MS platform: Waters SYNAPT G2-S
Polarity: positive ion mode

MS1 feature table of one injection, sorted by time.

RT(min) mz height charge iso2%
12.09 379.244 5.4e3 - -
12.09 196.975 3.3e3 - -
12.09 361.200 2.8e3 - -
12.09 496.337 2.5e3 - -
12.09 233.153 2.2e3 - -
12.09 100.957 2.0e3 - -
12.15 303.231 8.6e3 - -
12.15 315.053 6.4e3 - -
12.15 794.506 4.4e3 1 -
12.15 441.334 4.2e3 - -
12.15 343.225 4.0e3 - -
12.15 752.512 3.6e3 - -
12.15 325.215 3.3e3 - -
12.15 549.295 2.5e3 - -
12.15 273.005 2.2e3 - -
12.15 308.091 1.6e3 - -
12.23 285.220 6.3e3 - -
12.23 369.276 5.9e3 - -
12.23 307.187 5.5e3 - -
12.23 289.215 4.8e3 - -
12.23 293.209 2.8e3 - -
12.23 570.279 2.5e3 - -
12.23 213.970 2.2e3 - -
12.30 645.295 5.1e3 - -
12.30 329.248 4.8e3 - -
12.30 639.285 4.2e3 - -
12.30 271.205 4.1e3 - -
12.30 139.988 2.7e3 - -
12.30 524.368 2.6e3 - -
12.30 805.546 1.4e3 - -
12.38 383.330 5.1e3 - -
12.38 808.572 3.2e3 - -
12.38 615.345 1.5e3 - -
12.44 485.285 5.0e3 - -
12.44 143.086 2.1e3 - -
12.50 544.264 6.4e3 - -
12.59 258.110 6.3e3 - -
12.65 525.369 1.8e3 - -
12.73 240.098 8.6e3 - -
12.73 166.063 4.5e3 - -
